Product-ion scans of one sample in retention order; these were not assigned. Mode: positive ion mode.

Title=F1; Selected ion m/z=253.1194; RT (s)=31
93.0448(72)
95.0570(83)
97.0646(125)
109.0737(56)
120.0813(79)
121.0407(325)
137.0713(59)
139.0508(1000)
148.0739(125)
164.0713(57)
177.0684(83)
191.1191(82)
235.1459(55)
253.1178(279)

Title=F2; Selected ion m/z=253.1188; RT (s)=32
95.0609(57)
97.0654(154)
105.0362(65)
121.0396(331)
124.0798(54)
139.0504(1000)
140.0554(82)
145.0744(49)
147.0930(45)
163.0853(45)
177.0685(46)
237.1258(112)
251.1415(45)
253.1216(323)

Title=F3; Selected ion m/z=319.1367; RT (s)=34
70.0668(80)
86.0956(147)
95.0511(72)
120.0802(166)
139.0732(71)
148.0589(75)
166.0856(77)
173.0146(120)
173.1301(116)
221.1273(86)
240.1281(88)
258.1348(193)
281.1537(72)
319.1364(1000)

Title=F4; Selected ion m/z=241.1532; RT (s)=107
81.0682(73)
84.0801(73)
102.0915(370)
105.0351(234)
108.0678(73)
123.1166(115)
163.0757(99)
177.1398(1000)
181.0513(147)
199.0303(72)
205.1355(68)
217.0389(151)
223.1411(130)
235.0524(70)

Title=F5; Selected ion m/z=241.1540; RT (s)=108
86.0979(56)
95.0600(98)
102.0923(188)
105.0334(193)
123.1146(68)
160.1136(88)
177.1390(1000)
181.0470(92)
199.0300(96)
205.1330(131)
215.0557(56)
217.0374(205)
223.1442(145)
241.1563(58)

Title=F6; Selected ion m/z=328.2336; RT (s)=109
110.0694(136)
149.0582(132)
187.1435(61)
217.0371(90)
235.0524(85)
235.1445(85)
236.1709(55)
253.1559(109)
262.1534(119)
265.1584(64)
280.1669(1000)
281.1652(188)
303.0891(59)
326.1723(132)

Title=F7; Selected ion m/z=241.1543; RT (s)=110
84.9593(61)
102.0909(152)
105.0347(176)
108.0674(139)
131.0853(65)
160.1096(82)
163.0791(65)
173.0508(66)
177.1394(1000)
178.1424(193)
179.0222(65)
199.0285(84)
217.0388(166)
223.1447(203)

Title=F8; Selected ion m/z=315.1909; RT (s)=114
102.0911(186)
105.0337(427)
149.0606(1000)
150.0635(127)
199.0276(85)
217.0401(134)
219.1487(125)
233.1698(125)
237.1588(131)
261.1607(163)
267.1700(141)
279.1714(222)
297.1815(163)
315.1913(468)

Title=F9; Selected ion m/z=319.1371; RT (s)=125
102.0926(114)
109.0654(41)
123.0790(44)
123.1158(38)
153.0934(38)
160.0965(38)
173.1289(56)
181.0400(43)
185.0789(44)
203.0598(66)
261.1310(295)
303.1433(126)
317.2166(51)
319.1362(1000)

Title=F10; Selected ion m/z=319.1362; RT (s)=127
102.0918(72)
123.1148(41)
158.0474(90)
159.1125(49)
173.1270(45)
194.0618(45)
199.0316(51)
203.0610(51)
221.0709(75)
261.1308(304)
262.1361(50)
303.1447(100)
317.1219(41)
319.1364(1000)

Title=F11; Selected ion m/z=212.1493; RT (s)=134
81.0469(87)
82.0530(223)
87.0431(35)
95.0594(191)
96.0670(41)
98.0603(59)
105.0333(184)
109.0751(41)
149.0604(121)
151.1225(37)
165.1394(649)
166.1411(111)
193.1341(1000)
194.1370(183)

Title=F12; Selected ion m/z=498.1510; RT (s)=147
115.0383(44)
133.0507(41)
153.0552(226)
154.0621(72)
167.0704(45)
170.0577(55)
185.0812(1000)
186.0839(99)
194.0576(54)
197.0814(72)
209.0817(102)
227.0920(74)
263.0936(39)
281.1046(39)

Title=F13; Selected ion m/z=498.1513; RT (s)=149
115.0398(53)
133.0500(46)
153.0554(202)
154.0630(59)
167.0694(40)
170.0582(61)
185.0815(1000)
186.0852(97)
194.0569(53)
197.0813(83)
209.0816(93)
227.0923(78)
281.1031(46)
317.0845(47)

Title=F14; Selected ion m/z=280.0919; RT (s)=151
92.0499(362)
108.0446(548)
110.0600(58)
122.0717(83)
124.0873(1000)
125.0893(81)
153.0548(73)
156.0120(506)
157.0149(54)
185.0813(99)
186.0340(153)
204.0444(646)
205.0478(68)
213.1142(194)

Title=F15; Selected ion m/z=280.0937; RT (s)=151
92.0497(377)
95.0607(59)
108.0446(611)
110.0596(58)
122.0714(82)
124.0870(1000)
125.0900(83)
153.0550(55)
156.0122(483)
185.0820(53)
186.0343(155)
204.0443(623)
205.0471(67)
213.1142(185)

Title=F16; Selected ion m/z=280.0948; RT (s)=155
92.0499(383)
93.0548(45)
95.0606(48)
108.0446(589)
110.0600(52)
122.0714(77)
124.0873(1000)
125.0897(82)
156.0119(431)
157.0146(48)
186.0338(126)
204.0445(577)
205.0464(45)
213.1142(193)

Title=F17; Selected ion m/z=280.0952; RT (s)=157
92.0497(342)
95.0608(44)
108.0448(581)
109.0479(45)
110.0600(47)
122.0717(87)
124.0873(1000)
125.0900(80)
156.0122(480)
157.0148(43)
186.0339(152)
204.0444(612)
205.0470(54)
213.1144(199)

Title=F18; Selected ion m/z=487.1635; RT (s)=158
209.0794(417)
210.0837(47)
301.0742(1000)
302.0767(154)
303.0718(45)

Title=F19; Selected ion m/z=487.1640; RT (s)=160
209.0795(429)
210.0823(52)
301.0743(1000)
302.0763(166)
303.0716(57)

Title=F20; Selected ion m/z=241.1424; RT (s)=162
95.0874(120)
105.0328(179)
105.0737(109)
107.0863(118)
111.0320(165)
123.0822(137)
125.0724(72)
126.0549(1000)
127.0616(84)
149.0973(77)
152.0738(79)
233.0707(103)
239.1756(92)
241.1442(238)

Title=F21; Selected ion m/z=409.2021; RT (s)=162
164.1080(33)
223.0920(32)
230.1411(55)
233.0719(48)
323.1947(64)
324.1988(31)
347.1672(39)
371.2197(29)
391.1955(930)
392.2013(168)
393.1959(47)
407.1183(32)
407.1917(603)
409.1990(1000)

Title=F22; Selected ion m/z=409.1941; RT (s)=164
109.0300(51)
124.0416(94)
164.1132(39)
230.1394(105)
268.0828(79)
323.1985(58)
345.1887(35)
347.1695(59)
361.1736(40)
371.2189(48)
391.1946(631)
392.1953(87)
407.1911(523)
409.1894(1000)

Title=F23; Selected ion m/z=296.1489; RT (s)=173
139.0509(341)
151.1232(152)
154.0510(610)
155.0585(177)
179.1199(336)
192.0657(186)
197.1302(156)
206.0815(113)
248.1665(122)
251.1767(165)
276.1624(147)
279.1724(1000)
280.1736(177)
294.1732(224)

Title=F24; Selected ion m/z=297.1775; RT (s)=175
151.1258(174)
154.0517(139)
179.1185(272)
181.0486(155)
197.1306(129)
231.0545(108)
233.1642(185)
251.1769(137)
261.1613(357)
279.1719(757)
280.1727(109)
295.1317(110)
295.1713(105)
297.1769(1000)

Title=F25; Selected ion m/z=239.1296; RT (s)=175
105.0353(95)
109.0736(60)
110.0847(168)
123.0924(110)
135.0449(192)
139.1240(87)
151.0395(65)
151.1340(66)
179.1524(92)
193.1712(91)
220.1317(79)
221.1670(1000)
222.1655(89)
239.1290(215)

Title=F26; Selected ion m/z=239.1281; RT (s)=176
105.0337(347)
109.0762(156)
110.0830(164)
123.0919(157)
135.0449(312)
139.1230(245)
151.1294(138)
192.1380(190)
193.1703(140)
220.1354(281)
221.1402(147)
221.1660(1000)
222.1703(125)
239.1316(244)

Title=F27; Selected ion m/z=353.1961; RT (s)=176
124.0787(41)
136.0793(33)
139.0500(58)
141.0668(35)
166.0510(43)
211.1434(46)
283.1041(33)
319.2023(115)
335.1986(56)
337.1706(34)
337.2177(81)
351.1440(34)
351.1786(131)
353.1951(1000)

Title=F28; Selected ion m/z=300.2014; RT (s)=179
81.0706(243)
99.0451(170)
102.0923(1000)
123.1174(556)
145.0509(428)
159.0665(315)
193.1401(184)
202.1088(887)
213.0453(478)
216.1250(323)
231.0553(999)
238.1789(249)
249.0665(742)
256.1922(479)

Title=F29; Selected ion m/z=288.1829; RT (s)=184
82.0658(30)
100.0758(32)
101.0599(67)
110.0604(60)
128.0715(1000)
129.0746(58)
138.0569(44)
156.0663(156)
174.0785(70)
199.0669(87)
217.0768(175)
235.0865(176)
286.1472(44)

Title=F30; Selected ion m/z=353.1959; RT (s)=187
98.9762(187)
107.0496(171)
146.0622(226)
158.9971(114)
159.0818(104)
167.0706(286)
177.0087(97)
187.0776(128)
192.0677(225)
219.1040(82)
249.1140(189)
335.1944(113)
351.1846(228)
353.1972(1000)

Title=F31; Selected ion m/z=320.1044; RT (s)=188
96.0811(49)
124.0764(302)
132.0807(58)
136.0769(439)
159.0918(90)
164.0722(1000)
165.0685(37)
167.0715(44)
182.0828(146)
188.0737(34)
194.1053(51)
304.1925(32)

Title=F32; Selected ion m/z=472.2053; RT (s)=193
158.0851(55)
171.0933(45)
172.1004(18)
181.0511(29)
225.1027(22)
390.2332(50)
391.2352(18)
408.2430(40)
409.2476(17)
426.1966(29)
454.1950(432)
455.1962(108)
456.1929(35)
472.2049(1000)

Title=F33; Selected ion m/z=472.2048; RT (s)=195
181.0477(105)
247.0874(100)
249.1151(199)
275.0838(121)
293.0979(85)
454.1941(369)
455.1961(130)
469.1996(99)
469.2464(154)
469.2801(85)
470.1968(108)
470.2455(120)
470.2868(110)
472.2059(1000)

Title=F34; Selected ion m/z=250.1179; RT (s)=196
128.0631(400)
129.0709(837)
131.0869(379)
141.0710(584)
142.0779(420)
144.0581(601)
145.0650(363)
157.0661(621)
159.0818(1000)
170.0744(504)
171.0814(300)
187.0772(405)
203.0725(517)
204.0798(531)

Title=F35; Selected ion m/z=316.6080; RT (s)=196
98.9760(1000)
105.0343(298)
110.9766(378)
116.9866(354)
128.9872(346)
149.0610(894)
151.0412(583)
159.0835(562)
167.0718(721)
181.0524(375)
187.0765(465)
219.1031(248)
232.0277(274)
249.1143(543)

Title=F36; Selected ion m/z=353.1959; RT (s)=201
107.0498(37)
146.0619(99)
152.0714(41)
181.0521(70)
192.0669(64)
194.0827(80)
205.0994(59)
210.1153(42)
333.1744(49)
335.1897(39)
337.2124(34)
351.1801(423)
351.2217(134)
353.1974(1000)

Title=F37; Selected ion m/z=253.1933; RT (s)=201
93.0712(59)
109.0738(75)
110.0859(45)
123.0893(87)
124.1005(278)
137.1075(103)
139.1237(195)
151.1238(192)
206.1547(53)
207.1892(150)
235.1821(1000)
236.1851(136)
251.1798(50)
253.1930(755)

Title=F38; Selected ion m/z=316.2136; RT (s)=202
149.0611(465)
150.0934(421)
161.0663(595)
163.0298(495)
174.0760(277)
181.0408(304)
183.0790(278)
189.0444(401)
207.0556(642)
233.0725(482)
251.0831(1000)
270.2104(280)
277.0986(687)
293.1461(622)

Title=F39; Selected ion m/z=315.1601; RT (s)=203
105.0337(267)
149.0609(667)
161.0652(266)
163.0289(264)
181.0517(363)
207.0557(404)
233.0708(236)
251.0840(614)
252.1978(516)
270.2093(573)
277.0965(320)
293.1473(259)
313.2151(320)
315.1599(1000)

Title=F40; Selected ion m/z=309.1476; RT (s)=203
99.0808(56)
121.0409(105)
126.0926(59)
136.0771(256)
138.0925(173)
139.0514(596)
140.0553(38)
152.0723(36)
164.0722(347)
165.0740(39)
166.0876(35)
273.1256(39)
291.1370(224)
309.1476(1000)

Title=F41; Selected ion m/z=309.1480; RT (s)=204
99.0820(63)
121.0410(144)
126.0925(61)
136.0771(279)
138.0930(219)
139.0517(650)
140.0546(46)
164.0723(345)
166.0879(45)
265.1576(33)
273.1266(40)
291.1374(207)
292.1421(42)
309.1480(1000)

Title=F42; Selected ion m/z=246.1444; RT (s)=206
79.0566(465)
81.0711(420)
83.0866(677)
91.0549(276)
97.1022(889)
98.1064(191)
105.0714(208)
107.0871(827)
117.0708(206)
125.0974(1000)
135.0822(255)
141.0935(171)
171.1039(197)
189.1141(168)

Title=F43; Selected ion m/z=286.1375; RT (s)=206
82.0663(294)
98.0979(122)
111.0813(98)
125.0616(485)
128.0713(1000)
130.0657(72)
139.0775(73)
146.0835(173)
174.0775(265)
209.1201(211)
242.1767(92)
251.1313(112)
257.0994(110)
286.1335(137)

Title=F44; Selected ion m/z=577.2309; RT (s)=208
151.0409(278)
152.0433(30)
167.0715(43)
168.0756(19)
169.0510(32)
181.0499(19)
182.0851(35)
291.1245(29)
295.0842(28)
307.1554(72)
313.0968(28)
337.1098(19)
575.2218(37)
577.2308(1000)

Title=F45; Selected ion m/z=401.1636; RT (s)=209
159.0828(253)
167.0717(1000)
217.0882(878)
245.0727(380)
247.0947(234)
263.0819(434)
271.0981(262)
315.0895(530)
323.1309(203)
330.1146(435)
343.1213(204)
383.1542(223)
399.2032(201)
399.2526(315)

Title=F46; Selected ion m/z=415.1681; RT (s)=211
167.0714(37)
173.0613(53)
189.0461(35)
205.0883(57)
209.0504(68)
217.0877(43)
227.0614(320)
245.0724(905)
246.0759(100)
263.0833(1000)
264.0865(105)
281.0934(61)
294.1589(36)
415.1688(79)

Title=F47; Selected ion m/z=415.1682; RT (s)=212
189.0458(47)
209.0520(68)
227.0615(317)
228.0650(40)
245.0722(933)
246.0759(119)
263.0831(1000)
264.0863(96)
281.0936(57)
415.1649(49)

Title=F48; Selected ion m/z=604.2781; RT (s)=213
181.0515(31)
227.0617(82)
245.0724(345)
246.0757(34)
263.0831(780)
264.0863(73)
281.0938(50)
415.1681(1000)
416.1708(186)
417.1740(45)
433.1779(54)

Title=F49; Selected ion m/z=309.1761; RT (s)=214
83.0866(116)
126.0933(198)
138.0927(102)
149.0968(51)
166.0877(231)
167.0706(92)
289.1476(73)
290.1780(72)
290.2145(120)
291.1704(99)
291.2097(111)
293.2274(161)
307.1552(1000)
307.2043(63)

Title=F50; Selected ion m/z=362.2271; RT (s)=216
89.0610(77)
133.0870(63)
167.0706(106)
205.0638(58)
206.1207(87)
219.0793(43)
220.0858(54)
233.0948(402)
247.1113(106)
289.1563(64)
317.1913(42)
345.1848(1000)
346.1889(217)
362.2321(77)

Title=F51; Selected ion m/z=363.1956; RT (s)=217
167.0713(51)
181.0518(90)
204.0642(20)
205.0636(29)
219.0765(28)
220.0856(29)
233.0932(155)
247.1109(42)
289.1585(30)
345.1844(383)
346.1895(65)
347.1988(40)
361.1769(32)
363.1960(1000)

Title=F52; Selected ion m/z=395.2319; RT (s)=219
73.0296(154)
89.0615(1000)
124.0875(404)
133.0877(873)
160.1140(365)
177.1133(309)
204.0464(547)
204.1057(344)
206.1185(183)
252.0732(197)
379.2570(133)
393.1646(414)
393.1894(368)
393.2308(330)

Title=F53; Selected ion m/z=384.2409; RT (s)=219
89.0614(399)
102.0697(136)
133.0890(201)
156.1404(427)
178.1222(147)
183.1522(574)
205.1338(1000)
258.1396(441)
259.1401(225)
347.2371(139)
365.2482(337)
366.2525(126)
381.2295(144)
382.2271(296)

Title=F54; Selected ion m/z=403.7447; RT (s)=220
89.0611(1000)
133.0882(949)
144.0770(265)
167.0715(186)
177.1136(367)
205.1364(169)
206.1206(242)
225.1504(278)
233.0767(182)
251.0816(248)
277.1015(270)
401.2090(170)
401.2550(181)
402.2273(271)

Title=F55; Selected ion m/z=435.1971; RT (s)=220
107.0504(685)
108.0543(65)
121.0410(144)
121.0663(36)
133.0665(260)
134.0695(38)
139.0520(1000)
140.0555(68)
233.0815(40)
378.1010(109)
420.1474(42)
433.2358(32)
435.1967(430)

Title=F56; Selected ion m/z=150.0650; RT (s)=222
77.0398(209)
95.0504(278)
105.0362(1000)
106.0395(84)

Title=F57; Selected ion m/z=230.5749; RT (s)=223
77.0402(63)
95.0507(119)
105.0350(1000)
106.0382(104)
117.0023(41)
149.0616(568)
150.0649(104)
160.9933(130)
163.0300(47)
179.0037(277)
197.0143(537)
198.0186(47)
215.0261(710)
216.0298(69)

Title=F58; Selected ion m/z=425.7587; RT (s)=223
89.0610(733)
105.0352(545)
133.0873(887)
149.0614(1000)
150.0642(440)
177.1144(386)
180.1037(599)
211.1486(324)
251.0818(340)
303.1371(616)
335.2357(398)
423.2037(459)
423.2440(609)
424.2478(343)

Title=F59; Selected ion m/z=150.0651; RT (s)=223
77.0400(221)
95.0504(292)
105.0364(1000)
106.0397(92)

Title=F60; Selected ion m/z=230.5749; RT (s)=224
77.0394(40)
95.0494(65)
105.0353(1000)
106.0380(103)
149.0620(643)
150.0649(81)
160.9936(103)
179.0041(160)
186.0938(61)
197.0157(263)
215.0261(374)
216.0300(46)

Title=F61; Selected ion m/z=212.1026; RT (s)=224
77.0399(86)
95.0505(94)
105.0350(1000)
106.0386(102)
149.0615(457)
150.0650(57)

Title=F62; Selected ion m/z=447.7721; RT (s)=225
89.0613(702)
133.0877(1000)
144.0793(136)
155.1025(94)
177.1145(317)
207.0580(115)
218.1041(100)
221.1406(150)
233.0762(144)
251.0841(157)
277.0995(127)
425.2318(134)
445.2403(112)
446.2621(107)

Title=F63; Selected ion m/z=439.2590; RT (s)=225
73.0294(69)
89.0610(691)
102.0691(121)
124.0830(72)
133.0879(797)
144.0775(68)
146.0949(62)
177.1159(315)
181.0514(62)
233.0813(436)
421.2212(66)
436.2172(96)
436.2478(120)
437.2578(1000)

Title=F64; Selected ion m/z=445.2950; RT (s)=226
89.0616(315)
133.0877(435)
177.1137(121)
180.1038(154)
221.1444(101)
233.0815(1000)
234.0859(174)
283.0895(199)
301.0986(631)
302.1093(101)
317.1538(111)
319.1110(190)
443.2284(165)
443.2636(177)

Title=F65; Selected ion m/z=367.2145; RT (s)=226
119.0858(38)
167.0733(47)
224.0394(47)
247.0870(70)
251.1283(172)
291.1640(40)
301.1027(68)
347.2325(44)
348.2199(59)
349.2068(281)
350.2027(38)
365.1997(378)
365.2402(93)
367.2139(1000)

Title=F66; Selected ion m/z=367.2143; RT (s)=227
167.0723(54)
251.1295(462)
252.1329(89)
265.1475(67)
291.1625(64)
293.1390(76)
301.1015(64)
309.1693(63)
349.2029(212)
350.2038(77)
365.1631(133)
365.1988(483)
365.2391(205)
367.2132(1000)

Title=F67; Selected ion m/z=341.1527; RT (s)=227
111.0823(160)
119.0879(116)
126.0952(163)
154.0627(160)
155.0711(183)
181.0527(205)
183.0745(172)
207.1507(159)
217.0737(667)
247.0887(121)
321.2245(233)
339.1826(1000)
339.2314(475)
341.1535(469)

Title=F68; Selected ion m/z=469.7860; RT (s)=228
89.0609(124)
133.0880(157)
144.0792(37)
166.0927(38)
177.1146(72)
271.1481(30)
285.1632(158)
286.1662(39)
343.1702(183)
344.1778(1000)
345.1812(193)
346.1844(34)
467.2675(105)
468.2559(137)

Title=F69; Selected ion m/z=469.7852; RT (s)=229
89.0606(53)
133.0871(56)
177.1153(30)
271.1484(33)
285.1638(100)
343.1689(190)
344.1779(1000)
345.1815(218)
346.1832(46)
467.2347(61)
467.2675(92)
468.2573(130)

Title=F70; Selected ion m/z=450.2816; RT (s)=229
89.0598(273)
107.0527(268)
153.0436(396)
167.0717(1000)
233.0793(566)
275.0821(727)
296.1575(351)
297.1636(435)
433.2340(342)
435.2709(320)
447.2000(456)
447.2415(518)
448.2325(672)
448.2627(573)

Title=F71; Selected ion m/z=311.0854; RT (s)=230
92.0506(205)
108.0459(372)
127.0518(39)
141.0551(38)
154.0634(105)
155.0709(79)
156.0137(420)
156.0791(1000)
157.0821(65)
173.0607(72)
218.0260(88)
230.0828(45)
245.1071(128)
311.0851(200)

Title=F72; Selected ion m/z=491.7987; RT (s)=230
89.0609(938)
102.0679(125)
124.0827(146)
133.0875(1000)
134.0916(140)
144.0791(417)
166.0904(196)
177.1142(513)
218.1048(118)
221.1409(225)
251.0825(130)
489.2695(143)
489.3253(147)
490.2798(137)

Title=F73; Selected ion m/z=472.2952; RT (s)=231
89.0610(159)
102.0697(76)
124.0825(72)
133.0881(164)
166.0891(80)
177.1133(68)
285.1640(69)
286.1678(92)
344.1748(280)
345.1830(1000)
346.1873(226)
469.2819(164)
470.2722(326)
472.2888(116)

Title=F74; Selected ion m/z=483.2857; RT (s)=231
89.0614(1000)
102.0686(114)
124.0822(134)
133.0874(704)
139.0774(114)
156.0810(114)
166.0919(105)
177.1158(284)
180.1021(104)
345.1500(230)
358.1955(598)
359.1980(321)
480.2661(161)
481.2839(395)

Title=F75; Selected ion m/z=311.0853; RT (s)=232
92.0508(232)
108.0459(388)
127.0518(38)
141.0554(40)
154.0635(109)
155.0709(84)
156.0138(388)
156.0791(1000)
157.0818(64)
173.0610(82)
218.0260(75)
230.0836(43)
245.1067(110)
311.0854(168)

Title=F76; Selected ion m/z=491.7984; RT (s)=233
87.0459(138)
89.0611(805)
102.0703(143)
124.0824(171)
133.0871(643)
177.1145(348)
180.1030(222)
303.1427(119)
375.1335(111)
474.3657(1000)
475.3711(219)
489.2108(123)
489.2711(254)
490.2775(134)

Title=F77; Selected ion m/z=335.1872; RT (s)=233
130.0671(25)
138.0933(22)
148.0768(28)
179.1199(30)
181.0516(39)
207.1152(85)
208.1220(48)
229.1367(21)
243.1152(53)
255.1187(28)
257.1326(138)
285.1269(151)
333.1861(24)
335.1880(1000)

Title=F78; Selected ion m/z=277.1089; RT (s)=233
105.0713(138)
119.0827(109)
133.0924(111)
135.0798(105)
149.0976(129)
150.0953(120)
160.1145(154)
162.0937(264)
177.1178(200)
204.1407(105)
232.1366(115)
232.1728(106)
275.1767(135)
277.1082(1000)

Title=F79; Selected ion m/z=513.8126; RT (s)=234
87.0452(95)
89.0612(584)
124.0825(159)
133.0880(1000)
144.0794(201)
166.0926(164)
177.1146(472)
193.1629(106)
211.1717(131)
221.1422(122)
388.2370(120)
494.2978(120)
511.2892(232)
512.2773(137)

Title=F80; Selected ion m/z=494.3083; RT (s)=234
89.0602(127)
128.0720(133)
133.0889(108)
180.1053(64)
184.0746(74)
372.2045(64)
377.1408(68)
378.1492(65)
474.3641(1000)
475.3679(302)
477.3319(57)
491.2693(122)
492.2288(68)
492.2673(138)

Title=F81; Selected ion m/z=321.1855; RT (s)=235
83.0864(181)
108.0827(821)
109.0854(65)
126.0933(326)
136.0778(808)
137.0819(73)
150.0935(1000)
151.0969(112)
168.1046(720)
169.1074(83)
178.0886(344)
196.1002(281)
233.1685(82)
261.1638(77)

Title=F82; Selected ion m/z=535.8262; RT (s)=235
87.0454(126)
89.0607(807)
102.0695(182)
124.0831(105)
133.0878(1000)
134.0921(110)
144.0794(387)
166.0918(243)
177.1150(662)
188.1048(108)
221.1423(184)
347.1721(224)
533.2994(384)
534.3021(196)

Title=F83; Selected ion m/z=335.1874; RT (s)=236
138.0940(137)
149.0610(74)
164.1101(110)
165.1049(73)
167.0748(107)
168.1042(63)
179.1246(68)
207.1151(390)
208.1225(185)
209.1316(79)
210.1160(84)
318.2113(73)
333.1732(118)
335.1870(1000)

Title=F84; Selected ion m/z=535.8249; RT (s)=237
73.0296(182)
89.0616(790)
102.0690(267)
124.0826(417)
133.0878(1000)
155.1060(172)
177.1148(383)
180.1057(324)
277.1039(178)
325.1656(132)
335.1626(174)
335.1896(203)
533.2906(396)
534.2822(272)

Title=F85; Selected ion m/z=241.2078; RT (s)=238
79.0552(196)
81.0713(796)
82.0761(113)
84.0829(208)
85.0672(96)
93.0705(120)
95.0866(377)
121.1033(159)
123.1188(1000)
124.1217(85)
139.1132(111)
140.1458(269)
185.0523(125)
203.0632(125)

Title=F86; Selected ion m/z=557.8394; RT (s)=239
80.0567(141)
89.0606(810)
102.0695(187)
124.0823(262)
133.0878(1000)
134.0933(107)
144.0794(220)
166.0896(134)
177.1143(313)
180.1057(117)
435.2209(98)
555.3123(204)
556.2529(106)
556.3163(143)

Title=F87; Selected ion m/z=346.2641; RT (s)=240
60.0467(432)
97.1020(236)
99.0819(320)
109.1031(620)
125.0982(559)
142.1241(655)
155.1083(1000)
160.1363(496)
173.1202(714)
189.1157(213)
196.1374(880)
211.1364(388)
214.1467(332)
346.2623(547)

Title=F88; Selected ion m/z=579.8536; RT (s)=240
89.0611(655)
102.0693(134)
133.0881(1000)
144.0785(395)
155.1022(140)
166.0926(317)
177.1153(605)
181.0525(114)
188.1062(166)
221.1425(125)
455.2344(116)
457.2458(150)
577.3314(260)
578.3373(206)

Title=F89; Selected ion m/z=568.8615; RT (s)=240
89.0605(569)
102.0694(162)
133.0882(1000)
155.1030(117)
166.0880(125)
177.1151(602)
181.0524(148)
184.0761(208)
221.1426(134)
261.1075(148)
565.3394(137)
565.3665(117)
566.3242(179)
567.3165(505)

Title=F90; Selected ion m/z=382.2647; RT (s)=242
179.1329(32)
215.1321(34)
262.2231(66)
290.2162(649)
291.2185(140)
308.2266(153)
309.2326(32)
364.2543(30)
380.2182(23)
380.2429(21)
382.2643(1000)

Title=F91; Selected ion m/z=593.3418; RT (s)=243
343.1710(773)
344.1779(1000)
345.1817(216)
466.2405(35)
467.2475(31)
468.2564(252)
469.2631(210)
470.2676(69)
591.3264(80)
593.3424(402)

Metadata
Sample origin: Homo sapiens
Mass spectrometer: impact
Sample: material: feces; extract: methanol-water (1:1); method: C18 reverse phase, positive ESI, Bruker Maxis Impact; clinical group: type 1 diabetes
Data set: SEED Grants - - Fecal
Keywords: GNPS, SEED Grants, Metabolomics, Fecal
